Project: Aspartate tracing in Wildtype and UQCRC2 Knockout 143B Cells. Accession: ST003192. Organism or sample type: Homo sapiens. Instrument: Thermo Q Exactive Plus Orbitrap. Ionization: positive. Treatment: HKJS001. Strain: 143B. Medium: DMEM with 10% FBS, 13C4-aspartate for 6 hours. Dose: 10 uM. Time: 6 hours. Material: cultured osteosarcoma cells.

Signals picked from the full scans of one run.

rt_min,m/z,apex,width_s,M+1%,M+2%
0.07,74.097,1.7e7,7,-,-
0.15,144.982,3.6e6,7,4,45
0.15,157.079,1.6e6,6,-,-
0.15,185.111,1.4e6,6,-,-
0.15,213.138,7.6e5,6,-,-
0.15,101.108,4.5e5,6,-,-
0.27,171.149,7.2e6,19,-,-
0.39,74.097,1.3e7,29,-,-
0.44,113.107,1.5e6,9,-,-
0.51,139.123,8.6e5,58,-,-
0.54,171.113,1.5e6,18,-,-
0.58,111.092,7.2e5,54,-,-
0.66,144.982,1.1e7,6,4,44
0.66,103.956,6.1e5,6,-,-
0.68,171.149,7.2e6,20,-,-
0.95,171.149,7.4e6,16,-,-
0.95,88.076,6.4e6,6,-,-
0.97,74.097,8.8e6,7,-,-
0.97,123.055,1.6e6,48,-,-
1.05,75.100,4.3e5,358,-,-
1.07,88.076,6.7e6,49,-,-
1.12,131.163,5.8e5,9,-,-
1.14,171.149,7.6e6,13,-,-
1.22,171.113,1.5e6,73,-,-
1.31,133.076,3.3e5,15,-,-
1.34,130.159,9.0e6,47,9,-
1.34,155.154,4.1e6,13,-,-
1.34,243.185,1.5e6,13,-,-
1.34,104.107,1.4e6,25,-,-
1.34,216.157,9.9e5,10,8,-
1.34,229.170,5.6e5,13,-,-
1.34,213.138,3.7e5,9,-,-
1.39,185.111,7.1e5,13,-,-
1.39,157.079,6.7e5,10,-,-
1.41,627.534,7.0e5,7,45,-
1.41,904.589,5.6e5,7,48,-
1.41,520.355,4.0e5,7,35,-
1.41,625.518,3.0e5,7,41,-
1.41,385.273,2.7e5,7,-,-
1.41,838.558,2.7e5,9,51,-
1.44,391.284,1.9e6,9,25,-
1.44,436.342,1.6e6,7,28,-
1.44,532.354,1.1e6,9,39,-
1.44,708.511,4.6e5,9,51,-
1.44,371.101,4.0e5,10,-,-
1.44,504.323,3.7e5,7,35,-
1.44,538.519,3.6e5,9,40,-
1.44,520.508,2.7e5,9,38,-
1.46,806.568,3.5e6,12,52,-
1.46,832.583,2.5e6,12,52,-
1.46,780.553,1.2e6,10,47,-
1.46,830.568,8.8e5,10,54,-
1.46,856.583,8.0e5,10,53,-
1.46,854.568,7.0e5,9,55,-
1.46,663.453,6.1e5,9,49,-
1.46,724.527,4.5e5,13,51,18
1.46,750.542,4.3e5,13,52,-
1.46,858.598,4.3e5,12,65,-
1.46,804.553,3.8e5,10,56,-
1.46,792.552,3.6e5,13,55,-
1.46,748.526,3.5e5,12,51,-
1.46,754.537,2.9e5,12,40,-
1.46,880.584,2.6e5,9,47,-
1.46,300.198,2.5e5,10,38,-
1.46,740.521,2.5e5,12,45,-
1.48,768.552,1.0e6,17,45,28
1.48,756.552,8.1e5,13,52,-
1.48,730.537,8.1e5,13,50,-
1.48,766.536,5.6e5,12,52,-
1.48,704.523,5.1e5,13,52,-
1.48,794.567,3.9e5,14,62,-
1.48,87.399,2.6e5,7,-,-
1.51,808.583,5.2e6,13,49,-
1.51,782.568,4.4e6,13,48,-
1.51,834.599,1.9e6,14,52,-
1.51,84.509,9.0e5,9,-,-
1.51,766.573,6.7e5,14,48,-
1.51,752.557,4.8e5,17,43,23
1.51,860.614,2.5e5,14,51,-
1.53,732.553,6.9e6,17,45,-
1.53,758.568,6.1e6,16,44,-
1.53,784.583,4.1e6,16,47,-
1.53,810.599,3.7e6,19,48,-
1.53,706.537,3.1e6,17,45,12
1.53,792.588,9.5e5,14,50,-
1.53,744.552,5.9e5,17,47,-
1.53,718.537,5.0e5,17,43,-
1.53,796.582,3.6e5,14,46,-
1.53,81.394,3.4e5,13,-,-
1.53,701.558,3.4e5,16,42,-
1.53,84.285,2.9e5,13,-,-
1.53,862.630,2.9e5,17,55,-
1.53,421.317,2.7e5,26,23,-
1.56,74.097,7.1e6,6,-,-
1.56,768.589,1.7e6,19,46,-
1.56,836.614,1.3e6,17,51,-
1.56,794.604,1.2e6,19,54,-
1.56,796.619,9.5e5,23,48,-
1.56,772.583,8.2e5,19,46,-
1.56,720.552,5.7e5,20,48,11
1.56,820.619,4.3e5,17,52,-
1.56,818.604,3.1e5,16,64,-
1.58,786.599,7.9e6,20,47,-
1.58,703.574,2.8e6,23,46,24
1.58,746.568,1.7e6,20,45,18
1.58,184.073,1.0e6,26,-,-
1.58,744.589,9.4e5,22,48,-
1.60,760.584,2.0e7,22,47,13
1.60,734.568,4.8e6,23,42,11
1.60,84.509,1.0e6,16,-,-
1.60,718.573,1.0e6,23,49,-
1.60,393.285,6.9e5,22,24,-
1.60,376.259,6.6e5,22,26,-
1.60,770.602,6.1e5,22,43,-
1.60,692.558,5.0e5,22,42,-
1.60,84.620,4.8e5,19,-,-
1.60,87.399,3.8e5,16,-,-
1.60,822.635,3.6e5,23,51,-
1.60,308.221,3.4e5,29,21,-
1.63,812.612,1.0e6,22,45,-
1.63,774.598,7.3e5,26,49,-
1.65,746.604,2.7e6,27,48,16
1.65,293.190,5.4e5,22,42,-
1.65,864.645,2.5e5,25,49,-
1.68,720.588,1.1e6,27,45,14
1.68,113.060,8.1e5,23,-,-
1.68,814.629,4.4e5,29,47,-
1.68,416.227,2.9e5,13,28,-
1.68,524.371,2.6e5,33,-,-
1.70,789.618,1.1e6,30,-,-
1.70,772.619,4.3e5,30,60,-
1.72,304.175,3.3e5,19,-,-
1.77,74.097,7.2e6,35,-,-
1.77,316.211,8.6e5,16,17,-
1.80,171.149,7.0e6,13,-,-
1.80,790.621,2.8e5,32,28,-
1.82,155.154,2.3e6,12,-,-
1.84,813.683,7.6e5,38,52,-
1.84,496.339,3.9e5,30,35,-
1.84,331.204,3.7e5,12,-,-
1.87,228.196,5.2e5,25,17,-
1.87,123.080,3.3e5,22,-,-
1.89,88.076,6.1e6,9,-,-
1.92,380.163,5.1e6,10,19,4
1.92,160.043,3.4e6,10,6,5
1.92,335.105,1.9e6,10,18,5
1.92,176.070,1.8e6,10,11,-
1.92,114.037,4.0e5,10,-,-
1.97,360.201,3.1e5,10,-,-
1.97,432.280,2.7e5,16,24,-
1.99,287.080,7.5e5,10,13,-
2.01,226.180,2.1e6,10,16,-
2.01,388.253,3.3e5,13,16,-
2.01,309.126,2.7e5,10,-,-
2.04,171.149,7.4e6,15,-,-
2.04,244.190,9.8e5,10,15,-
2.06,183.185,6.8e5,17,-,-
2.06,344.227,3.3e5,10,16,-
2.09,88.076,6.5e6,12,-,-
2.09,215.154,4.4e6,19,-,-
2.09,144.982,3.7e6,6,4,44
2.09,104.107,1.4e6,35,7,-
2.09,86.097,1.2e6,25,6,-
2.09,213.138,2.5e5,17,-,-
2.11,283.175,4.9e5,10,15,-
2.11,185.111,3.7e5,17,-,-
2.14,300.201,3.7e5,10,-,-
2.18,302.196,4.3e6,6,15,-
2.18,239.149,2.8e6,7,11,-
2.21,239.139,5.3e5,13,-,-
2.21,402.212,3.4e5,6,-,-
2.26,232.190,3.2e5,74,-,-
2.28,123.055,2.3e6,86,-,-
2.28,212.091,2.5e5,28,-,-
2.31,114.091,2.0e6,17,7,-
2.31,171.113,1.7e6,13,-,-
2.35,74.097,6.0e6,6,-,-
2.40,88.076,7.1e6,7,-,-
2.45,83.061,2.5e6,15,4,-
2.50,215.154,6.7e6,9,14,-
2.50,155.154,5.3e6,6,9,-
2.50,243.185,1.4e6,9,19,-
2.50,279.093,1.1e6,9,19,-
2.50,183.185,1.0e6,10,11,-
2.50,185.111,6.3e5,9,-,-
2.50,157.079,6.0e5,10,9,-
2.50,229.170,5.7e5,6,-,-
2.50,133.076,4.9e5,7,-,-
2.50,213.138,2.9e5,6,-,-
2.50,203.121,2.6e5,10,-,-
2.52,88.076,7.2e6,32,-,-
2.57,123.055,2.3e6,12,-,-
2.60,74.097,6.5e6,15,-,-
2.77,136.062,2.6e5,32,-,-
2.79,88.076,6.9e6,6,-,-
2.79,74.097,6.5e6,12,-,-
2.79,298.096,1.2e6,25,13,-
2.84,171.149,7.8e6,44,-,-
2.87,202.180,6.3e6,23,12,1
2.99,146.980,1.5e6,15,5,-
3.01,171.149,7.8e6,15,-,-
3.04,79.022,2.2e6,18,2,5
3.06,123.055,3.8e6,41,-,-
3.06,144.982,3.1e6,15,4,-
3.13,118.086,1.3e6,157,-,-
3.13,167.093,8.4e5,18,8,-
3.21,88.076,7.1e6,20,-,-
3.25,171.113,1.5e6,16,-,-
3.25,246.170,2.5e5,32,-,-
3.38,88.076,6.8e6,10,-,-
3.57,171.149,7.6e6,26,-,-
3.64,157.079,8.0e5,7,-,-
3.64,185.111,6.0e5,10,-,-
3.69,170.081,1.3e7,9,9,1
3.69,155.154,3.6e6,51,-,-
3.69,133.076,3.9e5,7,-,-
3.74,152.070,3.4e6,15,9,-
3.74,134.060,8.7e5,17,8,-
3.77,88.076,7.3e6,16,-,-
3.77,74.097,6.3e6,15,-,-
3.77,232.154,3.1e6,28,12,1
3.91,271.074,8.1e5,23,13,-
3.96,171.113,1.5e6,41,-,-
4.06,88.076,6.5e6,7,-,-
4.18,171.149,7.8e6,36,-,-
4.18,123.055,2.4e6,64,-,-
4.18,268.104,5.5e5,22,13,-
4.23,276.195,3.7e5,361,-,-
4.28,114.091,7.2e5,10,-,-
4.28,222.116,3.4e5,26,-,-
4.37,171.149,7.8e6,16,-,-
4.40,215.154,4.4e6,6,15,-
4.40,155.154,3.9e6,6,8,-
4.40,86.097,1.0e6,7,-,-
4.40,183.185,7.4e5,6,-,-
4.40,157.079,4.7e5,6,-,-
4.40,185.111,4.1e5,6,-,-
4.40,229.169,3.9e5,6,-,-
4.45,90.055,5.3e5,10,-,-
4.49,100.112,1.5e6,179,-,-
4.49,133.076,2.5e5,6,-,-
4.52,166.086,1.0e6,6,-,-
4.54,120.081,1.2e6,6,-,-
4.54,104.071,4.6e5,156,-,-
4.54,136.062,4.1e5,23,-,-
4.57,119.086,3.5e5,16,-,-
4.57,258.170,2.9e5,13,17,-
4.59,220.109,6.9e5,22,-,-
4.59,220.129,6.0e5,22,-,-
4.61,120.081,5.3e6,6,-,-
4.61,202.107,5.2e6,22,10,-
4.61,246.114,3.2e5,19,17,-
4.61,461.210,2.5e5,16,20,-
4.64,220.118,9.3e7,22,10,1
4.64,184.097,2.6e6,22,8,-
4.64,86.097,1.3e6,4,6,-
4.64,218.139,1.3e6,19,15,20
4.64,90.055,9.8e5,17,-,-
4.66,242.099,7.1e6,20,10,1
4.66,98.984,1.5e6,13,-,-
4.66,103.054,7.8e5,6,-,-
4.66,258.073,7.0e5,22,-,-
4.66,221.115,4.1e5,19,-,-
4.71,118.065,8.4e5,9,-,-
4.73,114.066,9.8e6,16,4,-
4.73,123.055,2.3e6,17,-,-
4.73,95.061,4.1e5,20,-,-
4.76,74.097,6.5e6,27,-,-
4.76,198.087,3.1e5,19,-,-
4.83,171.149,7.9e6,41,-,-
4.85,120.081,4.9e7,14,9,-
4.85,166.086,4.0e7,14,10,-
4.85,103.054,4.0e6,14,9,-
4.85,171.113,2.3e6,183,-,-
4.85,118.065,2.1e6,10,9,4
4.85,149.060,7.8e5,14,10,-
4.85,131.049,6.1e5,14,13,-
4.88,212.095,3.0e7,228,8,-
4.88,98.984,1.7e6,58,-,-
4.88,107.049,3.2e5,17,-,-
4.88,210.050,2.9e5,19,-,-
4.90,114.091,7.3e5,104,-,-
4.90,86.060,3.4e5,22,-,-
4.93,88.076,8.0e6,56,-,-
4.93,119.086,3.9e5,41,-,-
4.95,95.061,4.3e5,62,-,-
4.97,445.164,3.8e5,149,-,-
5.00,123.055,2.6e6,44,-,-
5.00,88.022,6.0e5,28,-,-
5.12,74.097,6.7e6,32,-,-
5.14,86.097,3.0e6,6,-,-
5.14,215.154,2.5e6,12,15,-
5.14,155.154,2.3e6,13,-,-
5.14,243.185,6.1e5,12,20,-
5.14,183.185,5.4e5,6,-,-
5.14,157.079,4.9e5,10,-,-
5.14,185.111,3.5e5,12,-,-
5.17,74.097,6.4e6,9,-,-
5.19,88.076,7.7e6,17,-,-
5.19,100.112,1.6e6,42,-,-
5.22,86.097,8.5e6,4,-,-
5.22,112.051,5.8e5,16,-,-
5.29,214.091,1.3e6,232,-,-
5.31,86.097,1.5e7,12,5,-
5.36,132.107,2.5e5,35,-,-
5.43,171.149,7.7e6,10,-,-
5.43,146.980,7.9e5,169,-,-
5.43,157.079,4.1e5,10,-,-
5.46,118.086,2.0e6,121,-,-
5.46,88.022,5.9e5,10,-,-
5.51,204.123,1.7e7,16,10,1
5.53,162.076,4.2e5,16,-,-
5.60,171.149,7.7e6,12,-,-
5.60,123.055,2.6e6,12,-,-
5.60,100.112,1.6e6,22,-,-
5.65,132.102,3.4e7,36,0,-
5.65,86.097,2.5e7,16,0,-
5.65,118.086,2.2e7,7,-,-
5.65,219.097,1.8e6,17,11,-
5.65,87.100,1.4e6,20,-,-
5.65,241.079,4.6e5,17,11,-
5.65,184.060,3.5e5,16,-,-
5.65,214.099,2.5e5,141,-,-
5.65,130.086,2.5e5,22,-,-
5.65,212.084,2.5e5,161,-,-
5.68,133.032,1.9e6,6,-,-
5.68,87.100,1.4e6,9,3,-
5.68,239.106,1.1e6,16,-,-
5.68,104.053,8.8e5,6,-,-
5.70,150.058,1.0e7,6,-,-
5.70,133.105,2.3e6,26,-,-
5.70,132.097,2.8e5,14,-,-
5.72,171.149,7.7e6,23,-,-
5.75,87.100,1.3e6,7,3,-
5.75,146.060,3.5e5,6,-,-
5.77,118.086,3.2e7,12,0,-
5.77,215.154,2.2e6,9,16,-
5.77,119.090,1.9e6,16,3,-
5.77,89.079,3.8e5,26,-,-
5.77,183.185,3.3e5,10,-,-
5.80,88.022,6.7e5,142,-,-
5.82,133.032,7.0e6,16,7,5
5.82,102.055,3.9e5,10,-,-
5.84,150.058,1.7e7,13,0,5
5.84,104.053,2.3e6,14,6,-
5.84,151.062,9.1e5,16,8,-
5.87,88.076,7.6e6,9,-,-
5.87,74.097,7.1e6,19,-,-
5.87,215.154,2.8e6,6,14,-
5.87,243.185,5.8e5,13,-,-
5.87,157.079,4.7e5,16,-,-
5.87,183.185,4.0e5,6,-,-
5.87,185.111,3.4e5,14,-,-
5.87,229.169,2.7e5,12,-,-
5.89,146.060,5.6e5,16,-,-
5.92,188.070,8.9e6,19,12,1
5.92,205.097,4.1e6,19,12,-
5.92,118.065,5.0e5,15,9,-
5.94,144.081,3.1e5,17,14,-
5.94,159.092,2.7e5,19,-,-
5.97,88.076,7.7e6,9,-,-
5.97,95.061,4.2e5,128,-,-
5.97,172.060,2.5e5,16,-,-
5.99,130.159,2.7e6,200,-,-
5.99,98.984,1.5e6,54,-,-
5.99,189.087,9.8e5,15,7,-
5.99,130.050,7.7e5,35,6,-
5.99,84.045,2.6e5,39,-,-
6.04,88.076,7.8e6,7,-,-
6.09,74.097,7.3e6,17,-,-
6.11,139.050,6.6e5,7,-,-
6.18,114.091,6.7e5,19,-,-
6.21,171.149,7.6e6,17,-,-
6.23,123.055,2.8e6,51,-,-
6.23,139.050,9.8e5,7,7,-
6.23,119.086,4.0e5,52,-,-
6.28,203.139,3.6e5,16,-,-
6.31,132.102,7.0e5,41,-,-
6.31,129.102,3.9e5,13,-,-
6.35,104.071,7.8e5,97,-,-
6.38,72.081,3.5e6,6,-,-
6.38,187.108,2.8e5,22,-,-
6.43,74.097,7.6e6,26,-,-
6.43,114.091,5.8e5,17,-,-
6.45,72.081,8.4e6,6,-,-
6.45,104.071,7.5e5,35,-,-
6.48,129.102,5.8e5,16,8,-
6.50,215.154,1.6e6,6,13,-
6.50,157.079,5.4e5,6,-,-
6.50,243.185,3.8e5,7,20,-
6.50,185.111,3.2e5,6,-,-
6.52,72.081,1.2e7,6,5,-
6.52,74.097,7.1e6,7,-,-
6.52,113.107,3.9e6,26,7,-
6.52,271.143,6.0e5,134,11,-
6.52,130.086,3.1e5,26,-,-
6.55,118.086,2.0e7,16,6,-
6.55,224.128,3.9e5,25,13,-
6.57,72.081,1.2e7,10,5,-
6.60,89.079,3.9e5,67,-,-
